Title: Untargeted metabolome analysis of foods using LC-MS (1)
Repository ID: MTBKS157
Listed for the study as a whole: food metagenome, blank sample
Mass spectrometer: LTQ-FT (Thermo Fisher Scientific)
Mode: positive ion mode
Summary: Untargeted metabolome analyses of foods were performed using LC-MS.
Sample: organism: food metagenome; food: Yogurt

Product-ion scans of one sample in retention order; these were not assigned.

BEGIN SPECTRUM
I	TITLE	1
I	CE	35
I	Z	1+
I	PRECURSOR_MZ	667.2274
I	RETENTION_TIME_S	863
mz,I(rel)
324.8863,408
343.0101,428
410.1154,445
415.0837,310
487.1324,632
503.2700,235
608.3060,471
622.0683,729
630.4068,393
648.9796,999
END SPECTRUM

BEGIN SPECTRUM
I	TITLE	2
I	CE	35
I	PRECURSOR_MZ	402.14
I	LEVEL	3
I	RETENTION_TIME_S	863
mz,I(rel)
366.4827,29
374.2433,104
384.0894,999
385.1277,59
END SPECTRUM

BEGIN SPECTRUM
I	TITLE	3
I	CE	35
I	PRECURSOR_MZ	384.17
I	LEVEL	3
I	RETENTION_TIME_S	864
mz,I(rel)
202.0925,86
266.9324,57
285.0637,972
325.2429,27
338.0429,37
339.4201,98
340.1899,22
356.2537,765
366.1523,999
367.0452,94
END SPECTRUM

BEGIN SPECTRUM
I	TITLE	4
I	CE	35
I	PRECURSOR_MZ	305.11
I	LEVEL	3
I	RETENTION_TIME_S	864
mz,I(rel)
185.0902,53
245.0698,999
END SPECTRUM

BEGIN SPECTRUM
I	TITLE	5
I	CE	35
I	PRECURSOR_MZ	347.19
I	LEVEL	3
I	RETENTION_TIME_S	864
mz,I(rel)
184.9333,957
202.9539,999
287.3593,328
317.4258,398
319.0477,312
END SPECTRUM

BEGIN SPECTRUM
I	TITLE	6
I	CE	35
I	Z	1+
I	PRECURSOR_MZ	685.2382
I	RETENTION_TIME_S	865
mz,I(rel)
326.0382,301
342.9984,872
344.2090,668
374.2051,525
463.4857,316
494.0137,834
505.7659,440
647.9037,325
650.0693,729
667.7267,999
END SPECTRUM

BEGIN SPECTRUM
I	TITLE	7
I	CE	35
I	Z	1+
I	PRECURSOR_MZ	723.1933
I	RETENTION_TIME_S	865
mz,I(rel)
381.2526,999
422.7775,185
468.3685,133
495.4660,292
504.2034,450
544.1777,311
617.3337,136
625.9169,279
691.8815,573
706.5399,139
END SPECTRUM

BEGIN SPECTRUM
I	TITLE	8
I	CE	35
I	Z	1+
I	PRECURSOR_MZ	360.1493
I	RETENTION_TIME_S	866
mz,I(rel)
162.9055,295
197.1586,84
199.0162,127
271.9147,93
306.6852,168
315.1236,112
325.9496,362
343.2373,781
344.0256,999
352.1464,339
END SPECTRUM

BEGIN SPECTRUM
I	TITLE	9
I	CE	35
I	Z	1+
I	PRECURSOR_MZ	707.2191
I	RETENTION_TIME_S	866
mz,I(rel)
365.2202,999
366.1807,334
END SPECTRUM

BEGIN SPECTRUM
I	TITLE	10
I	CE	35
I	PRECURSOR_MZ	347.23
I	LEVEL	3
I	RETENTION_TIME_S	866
mz,I(rel)
167.0494,540
185.0263,779
203.2808,262
287.0631,196
298.9511,169
300.9073,202
303.3979,291
316.9279,999
319.1338,497
329.1572,219
END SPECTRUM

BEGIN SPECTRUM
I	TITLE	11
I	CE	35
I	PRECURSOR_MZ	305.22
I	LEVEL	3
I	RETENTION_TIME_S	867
mz,I(rel)
185.0059,60
245.1226,999
275.2684,47
287.2014,107
END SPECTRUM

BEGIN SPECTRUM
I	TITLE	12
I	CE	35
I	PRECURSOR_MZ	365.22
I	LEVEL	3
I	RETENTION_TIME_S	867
mz,I(rel)
203.0655,72
245.1586,53
305.1915,999
306.2284,431
347.3143,887
348.3043,118
END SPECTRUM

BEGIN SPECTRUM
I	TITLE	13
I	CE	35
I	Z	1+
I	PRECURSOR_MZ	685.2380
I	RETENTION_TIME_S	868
mz,I(rel)
325.3168,157
343.1497,955
404.2897,177
434.1626,181
434.9508,98
493.8331,999
588.1209,229
649.9313,301
665.9001,143
667.6847,221
END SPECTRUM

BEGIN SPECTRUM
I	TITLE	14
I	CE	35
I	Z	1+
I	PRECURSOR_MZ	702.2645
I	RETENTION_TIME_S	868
mz,I(rel)
241.2026,23
361.2507,87
458.3578,23
469.3124,39
543.3425,110
567.4391,76
571.6294,124
612.3817,90
668.4998,82
686.6289,999
END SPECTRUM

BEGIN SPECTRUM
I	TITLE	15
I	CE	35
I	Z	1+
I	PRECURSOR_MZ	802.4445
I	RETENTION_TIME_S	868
mz,I(rel)
244.1437,433
281.1989,75
407.3038,67
504.3792,999
541.3521,84
559.4196,770
603.3717,77
656.5485,115
784.5513,142
785.4775,162
END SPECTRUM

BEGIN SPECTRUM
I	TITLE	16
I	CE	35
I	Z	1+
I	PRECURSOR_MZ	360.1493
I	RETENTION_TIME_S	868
mz,I(rel)
162.8732,41
164.0891,24
264.7883,30
307.1315,48
307.8469,22
325.1176,35
325.9935,79
343.9292,999
353.3037,129
END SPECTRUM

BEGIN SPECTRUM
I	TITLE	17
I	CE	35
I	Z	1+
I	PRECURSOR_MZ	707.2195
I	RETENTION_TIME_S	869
mz,I(rel)
365.1547,999
366.1182,360
610.1686,26
END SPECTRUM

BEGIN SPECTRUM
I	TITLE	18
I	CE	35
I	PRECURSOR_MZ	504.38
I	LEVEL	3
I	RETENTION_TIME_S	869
mz,I(rel)
244.1294,999
261.0965,48
407.2907,61
487.1694,39
END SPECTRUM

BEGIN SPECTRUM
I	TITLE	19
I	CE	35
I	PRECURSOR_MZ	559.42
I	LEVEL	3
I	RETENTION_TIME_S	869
mz,I(rel)
170.1058,64
233.0140,71
281.1958,190
291.0524,137
427.4392,69
444.4559,113
460.2499,317
498.3200,55
531.3279,180
541.3758,999
END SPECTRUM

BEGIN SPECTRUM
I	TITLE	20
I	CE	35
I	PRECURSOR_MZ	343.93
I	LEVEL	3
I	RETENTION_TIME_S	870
mz,I(rel)
192.1438,415
326.1880,999
END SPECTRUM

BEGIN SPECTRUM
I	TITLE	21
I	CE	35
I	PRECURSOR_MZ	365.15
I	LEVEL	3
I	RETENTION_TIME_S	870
mz,I(rel)
122.8140,29
185.0777,122
203.0159,85
214.2365,28
305.1454,643
306.2634,111
347.1795,999
END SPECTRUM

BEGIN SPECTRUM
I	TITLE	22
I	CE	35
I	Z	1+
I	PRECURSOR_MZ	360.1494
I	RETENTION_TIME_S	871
mz,I(rel)
162.8619,33
306.6993,88
324.9442,235
342.4052,106
343.0785,999
END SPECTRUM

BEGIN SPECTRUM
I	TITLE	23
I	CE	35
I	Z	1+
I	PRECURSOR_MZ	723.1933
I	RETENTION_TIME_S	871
mz,I(rel)
381.2515,999
522.3012,79
551.2237,51
552.3178,31
560.3466,23
613.8372,28
625.1205,92
641.6117,29
649.1587,32
660.4953,27
END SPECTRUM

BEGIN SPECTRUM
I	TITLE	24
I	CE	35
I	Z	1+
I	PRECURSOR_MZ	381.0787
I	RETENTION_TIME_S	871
mz,I(rel)
202.8092,194
217.0111,138
260.9173,232
289.0607,355
296.0819,522
315.0572,885
321.3063,411
362.8699,999
END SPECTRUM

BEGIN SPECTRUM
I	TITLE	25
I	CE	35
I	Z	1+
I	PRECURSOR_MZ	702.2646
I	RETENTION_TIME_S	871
mz,I(rel)
279.8794,88
571.2576,147
589.5923,71
612.8301,57
633.2897,33
640.8339,48
651.6070,37
654.2111,133
656.9111,82
686.4144,999
END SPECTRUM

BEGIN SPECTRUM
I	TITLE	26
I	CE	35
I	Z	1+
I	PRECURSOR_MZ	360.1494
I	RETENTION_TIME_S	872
mz,I(rel)
164.0271,38
289.1837,60
306.9636,59
307.8643,90
324.8985,47
325.9228,226
332.2607,41
343.2765,327
344.0859,999
352.9637,90
END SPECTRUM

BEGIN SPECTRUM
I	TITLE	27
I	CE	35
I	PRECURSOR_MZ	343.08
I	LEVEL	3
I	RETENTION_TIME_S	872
mz,I(rel)
126.8482,35
162.8421,244
180.7828,145
306.7808,49
324.9188,999
END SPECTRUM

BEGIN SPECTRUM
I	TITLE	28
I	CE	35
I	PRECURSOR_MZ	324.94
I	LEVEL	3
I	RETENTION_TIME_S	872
mz,I(rel)
126.8715,999
222.2674,674
END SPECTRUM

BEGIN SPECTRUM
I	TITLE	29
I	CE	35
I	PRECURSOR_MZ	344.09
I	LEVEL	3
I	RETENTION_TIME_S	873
mz,I(rel)
263.0928,999
END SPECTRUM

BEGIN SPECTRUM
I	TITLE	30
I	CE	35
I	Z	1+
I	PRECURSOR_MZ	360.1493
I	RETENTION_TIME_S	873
mz,I(rel)
288.7958,21
306.2562,22
306.8835,61
324.8577,171
342.8684,999
END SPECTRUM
